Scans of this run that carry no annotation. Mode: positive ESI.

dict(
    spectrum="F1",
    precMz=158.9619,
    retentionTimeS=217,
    peak_list=[
    (101.0889,276),
    (116.9738,252),
    (117.9311,360),
    (117.9619,180),
    (123.0854,31),
    (125.0059,167),
    (128.9521,999),
    (135.9488,268),
    (146.9634,659)
]
)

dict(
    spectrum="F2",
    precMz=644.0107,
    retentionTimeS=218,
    peak_list=[
    (187.1124,47),
    (205.1548,73),
    (240.8406,85),
    (251.1294,80),
    (276.9677,102),
    (293.2377,81),
    (314.1466,55),
    (328.7706,62),
    (352.2409,40),
    (392.9782,52),
    (401.0040,50),
    (417.9023,78),
    (430.7711,148),
    (471.1931,45),
    (492.2083,79),
    (500.6824,39),
    (510.0151,73),
    (511.8029,60),
    (552.1819,61),
    (588.8934,56),
    (598.9261,49),
    (622.0232,51),
    (624.8159,41),
    (644.0105,999)
]
)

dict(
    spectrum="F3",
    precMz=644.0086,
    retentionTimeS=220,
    peak_list=[
    (218.9812,92),
    (291.9652,78),
    (295.9259,73),
    (338.1041,22),
    (384.2648,81),
    (399.3351,105),
    (401.0196,35),
    (486.8349,58),
    (505.9581,111),
    (506.6529,101),
    (513.3022,132),
    (514.6667,73),
    (527.0008,72),
    (575.0071,77),
    (602.0418,74),
    (602.8093,67),
    (604.2772,38),
    (623.0452,104),
    (644.0096,999)
]
)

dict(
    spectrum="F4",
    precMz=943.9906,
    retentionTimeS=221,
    peak_list=[
    (110.0218,551),
    (208.8104,447),
    (259.1335,542),
    (260.9899,570),
    (447.6966,418),
    (451.9680,475),
    (460.9066,580),
    (471.2117,609),
    (475.2389,542),
    (476.0063,999),
    (506.6164,390),
    (578.7234,285),
    (621.9926,513),
    (659.4776,523),
    (688.9079,609),
    (698.8895,447),
    (729.0405,475),
    (799.7962,228),
    (801.3143,285),
    (906.6111,352),
    (910.9925,209),
    (912.5851,257),
    (915.4676,257),
    (942.0945,352),
    (942.4504,513)
]
)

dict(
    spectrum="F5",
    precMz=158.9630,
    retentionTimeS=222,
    peak_list=[
    (89.9376,199),
    (107.9468,254),
    (111.9664,205),
    (121.9671,108),
    (125.9585,172),
    (128.9521,999),
    (134.9808,169),
    (135.9442,207),
    (135.9619,245),
    (139.9612,292),
    (141.9537,275),
    (146.9593,564),
    (153.9517,38)
]
)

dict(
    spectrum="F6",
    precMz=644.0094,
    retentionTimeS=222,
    peak_list=[
    (80.9484,114),
    (182.0327,79),
    (245.1221,144),
    (246.8476,69),
    (263.0992,65),
    (282.8579,65),
    (327.2033,76),
    (378.8599,165),
    (387.2308,66),
    (388.7000,59),
    (398.4791,143),
    (513.3331,40),
    (546.8431,58),
    (561.7757,50),
    (564.8113,127),
    (565.2307,163),
    (567.0307,99),
    (587.9072,45),
    (591.2178,99),
    (593.8101,196),
    (630.9500,69),
    (636.6106,16),
    (641.1340,102),
    (641.2949,118),
    (644.0047,999)
]
)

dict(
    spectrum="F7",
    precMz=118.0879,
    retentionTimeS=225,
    peak_list=[
    (118.0874,999),
    (118.1164,147)
]
)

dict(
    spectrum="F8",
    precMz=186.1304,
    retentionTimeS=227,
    peak_list=[
    (98.9626,167),
    (100.9633,179),
    (102.9615,112),
    (115.9502,133),
    (116.9522,92),
    (117.9561,183),
    (117.9966,114),
    (127.0972,122),
    (128.1009,288),
    (133.9750,117),
    (140.9965,126),
    (143.9604,357),
    (144.9662,188),
    (145.1026,271),
    (147.0628,78),
    (148.9599,131),
    (159.9709,273),
    (161.9821,215),
    (162.9653,114),
    (163.1155,999),
    (163.9675,117),
    (171.9763,145),
    (173.9808,92),
    (181.1278,153),
    (182.1279,99)
]
)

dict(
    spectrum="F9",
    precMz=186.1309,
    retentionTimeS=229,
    peak_list=[
    (107.0832,125),
    (110.9583,98),
    (114.9558,371),
    (116.9500,125),
    (116.9805,148),
    (117.9583,93),
    (127.0899,141),
    (127.1086,86),
    (128.9582,172),
    (132.9661,197),
    (133.9561,109),
    (134.9604,118),
    (136.9587,81),
    (143.9592,153),
    (145.0736,98),
    (145.9553,208),
    (159.9744,112),
    (161.9682,301),
    (162.1042,121),
    (162.9799,80),
    (163.1160,999),
    (163.9398,130),
    (164.1122,77),
    (165.1209,105),
    (179.9784,78),
    (181.1240,150),
    (181.9750,162),
    (186.1273,438)
]
)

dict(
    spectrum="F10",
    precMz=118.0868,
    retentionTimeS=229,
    peak_list=[
    (89.9399,88),
    (100.9240,40),
    (104.1360,20),
    (118.0884,999)
]
)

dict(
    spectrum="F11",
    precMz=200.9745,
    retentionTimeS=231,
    peak_list=[
    (93.0748,61),
    (117.9303,61),
    (125.9663,169),
    (128.9573,805),
    (135.9455,274),
    (137.9695,196),
    (146.9623,142),
    (153.9609,171),
    (158.9619,999),
    (159.9542,162),
    (176.9701,245),
    (177.9815,201),
    (188.9502,54)
]
)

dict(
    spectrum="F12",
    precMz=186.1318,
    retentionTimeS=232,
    peak_list=[
    (98.9574,101),
    (99.0688,273),
    (114.9572,277),
    (115.9628,290),
    (116.9552,267),
    (117.9586,254),
    (118.9643,130),
    (127.0943,211),
    (128.9535,378),
    (133.9699,257),
    (141.0026,309),
    (143.9617,413),
    (145.9612,211),
    (148.9582,111),
    (150.9608,319),
    (158.9872,241),
    (161.9718,124),
    (163.1158,999),
    (163.9743,215),
    (164.1158,504),
    (167.0707,221),
    (167.1451,260),
    (179.9776,501),
    (181.1271,823),
    (186.1341,794)
]
)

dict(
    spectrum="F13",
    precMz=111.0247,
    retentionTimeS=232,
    peak_list=[
    (89.5053,38),
    (90.5041,36),
    (90.7229,45),
    (90.9814,62),
    (91.0059,36),
    (98.7014,36),
    (99.0127,160),
    (99.2259,36),
    (99.5123,999),
    (100.5078,214),
    (101.2514,24),
    (108.5176,584),
    (109.4916,161),
    (109.5114,173)
]
)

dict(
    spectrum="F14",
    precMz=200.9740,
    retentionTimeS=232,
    peak_list=[
    (117.9373,175),
    (128.9490,193),
    (135.9647,195),
    (155.9745,161),
    (156.9816,206),
    (158.9626,999),
    (167.1421,153),
    (176.9728,739),
    (177.9773,41),
    (200.9777,118)
]
)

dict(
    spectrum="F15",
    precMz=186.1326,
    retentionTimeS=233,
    peak_list=[
    (94.9421,183),
    (97.0473,94),
    (105.9405,129),
    (114.9583,135),
    (116.9526,185),
    (116.9691,123),
    (117.9758,125),
    (118.0276,66),
    (127.0979,310),
    (135.9844,224),
    (143.9583,240),
    (143.9988,265),
    (145.0996,66),
    (145.9556,137),
    (148.9565,121),
    (161.9721,150),
    (163.1151,999),
    (164.1145,146),
    (167.0686,156),
    (179.9877,125),
    (181.1300,260),
    (181.9481,115),
    (183.9579,113),
    (186.1331,398)
]
)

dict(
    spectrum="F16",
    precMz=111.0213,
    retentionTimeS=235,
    peak_list=[
    (79.0250,144),
    (88.0261,467),
    (89.0072,301),
    (96.0135,441),
    (97.0109,999),
    (98.0047,349),
    (98.9835,74),
    (101.0123,436),
    (101.0652,183),
    (103.9544,157),
    (109.0200,545),
    (111.0207,353)
]
)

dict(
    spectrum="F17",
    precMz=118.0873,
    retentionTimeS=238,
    peak_list=[
    (84.5865,31),
    (118.0885,999)
]
)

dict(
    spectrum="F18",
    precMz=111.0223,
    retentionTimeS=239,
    peak_list=[
    (79.0227,180),
    (87.0060,615),
    (88.0059,172),
    (90.9679,78),
    (97.0117,439),
    (99.9316,157),
    (100.0126,999),
    (101.0036,55),
    (106.0181,454)
]
)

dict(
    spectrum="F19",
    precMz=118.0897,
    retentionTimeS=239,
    peak_list=[
    (95.1443,30),
    (115.5241,174),
    (118.0890,999)
]
)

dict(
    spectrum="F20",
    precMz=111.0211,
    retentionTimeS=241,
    peak_list=[
    (87.4055,66),
    (89.0037,224),
    (90.5086,220),
    (91.5069,230),
    (92.9006,169),
    (98.3402,84),
    (98.5122,245),
    (99.5145,999),
    (99.6076,52),
    (100.5027,156),
    (107.5148,185),
    (108.5162,591),
    (109.0198,222),
    (109.5165,185)
]
)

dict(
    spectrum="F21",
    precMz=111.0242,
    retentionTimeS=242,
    peak_list=[
    (88.0023,999),
    (89.0073,647),
    (98.9646,408)
]
)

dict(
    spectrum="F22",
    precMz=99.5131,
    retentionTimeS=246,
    peak_list=[
    (90.0010,774),
    (91.5029,930),
    (96.5164,970),
    (97.0118,999)
]
)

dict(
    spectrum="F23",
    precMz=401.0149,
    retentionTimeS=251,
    peak_list=[
    (115.9608,537),
    (161.9592,258),
    (224.9007,236),
    (227.0163,183),
    (227.9149,72),
    (245.9355,204),
    (268.9240,297),
    (270.8215,233),
    (276.1831,132),
    (295.1820,43),
    (311.9356,294),
    (328.9857,240),
    (335.7834,150),
    (335.8104,168),
    (341.0276,233),
    (341.2441,208),
    (353.8401,186),
    (355.1848,190),
    (356.9865,448),
    (359.7329,125),
    (360.0556,236),
    (365.1844,258),
    (376.7653,147),
    (378.0162,999),
    (379.0143,340),
    (387.3294,197),
    (388.0174,322),
    (396.9946,265)
]
)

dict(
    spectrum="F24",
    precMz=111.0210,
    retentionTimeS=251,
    peak_list=[
    (80.0003,529),
    (88.0071,616),
    (91.0042,581),
    (97.0107,720),
    (97.0268,349),
    (99.0129,517),
    (100.0150,999),
    (109.0172,685)
]
)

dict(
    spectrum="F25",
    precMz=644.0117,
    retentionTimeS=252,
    peak_list=[
    (332.7535,113),
    (341.7952,132),
    (376.7755,126),
    (381.9763,61),
    (389.7389,93),
    (396.8041,87),
    (397.7165,116),
    (430.7955,83),
    (545.2482,171),
    (582.3103,24),
    (604.6635,130),
    (605.1482,156),
    (644.0130,999)
]
)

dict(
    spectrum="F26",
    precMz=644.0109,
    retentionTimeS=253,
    peak_list=[
    (424.1993,226),
    (447.1620,130),
    (495.7826,118),
    (556.8304,184),
    (566.8234,214),
    (567.8496,235),
    (586.6173,106),
    (587.7632,238),
    (603.9601,281),
    (621.5855,272),
    (644.0056,999)
]
)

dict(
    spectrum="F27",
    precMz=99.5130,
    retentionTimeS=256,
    peak_list=[
    (90.5116,450),
    (91.0544,175),
    (98.0053,561),
    (99.5154,999)
]
)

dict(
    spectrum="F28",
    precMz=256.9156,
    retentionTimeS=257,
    peak_list=[
    (109.0991,269),
    (115.9663,252),
    (121.1033,235),
    (124.9896,87),
    (149.0556,220),
    (156.8896,32),
    (157.8101,145),
    (174.8613,263),
    (197.9186,235),
    (207.8754,452),
    (215.8838,229),
    (216.8989,237),
    (223.0617,261),
    (225.8857,148),
    (228.8900,275),
    (233.9007,999),
    (233.9330,321),
    (251.9091,440),
    (253.8737,64),
    (253.9041,327),
    (256.9145,382)
]
)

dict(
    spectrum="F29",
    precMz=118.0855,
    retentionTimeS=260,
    peak_list=[
    (95.5111,199),
    (118.0885,999)
]
)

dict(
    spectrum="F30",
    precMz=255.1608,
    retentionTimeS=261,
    peak_list=[
    (110.1158,197),
    (115.9663,264),
    (125.0996,245),
    (133.9957,180),
    (135.0824,180),
    (143.9745,153),
    (168.1464,208),
    (176.1594,125),
    (192.8691,88),
    (195.1444,999),
    (196.0950,46),
    (196.1212,157),
    (196.1504,222),
    (213.9168,160),
    (214.9176,111),
    (231.9337,42),
    (233.8932,368),
    (235.1895,104),
    (251.9251,136),
    (255.1621,559)
]
)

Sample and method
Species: Homo sapiens
MS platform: maXis
Study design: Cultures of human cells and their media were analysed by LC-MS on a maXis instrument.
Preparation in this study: Extraction followed a lab SOP for saliva extraction; LC-MS/MS on a maXis instrument.
Method: maXis
Material: cell culture
Project: Human cell cultures
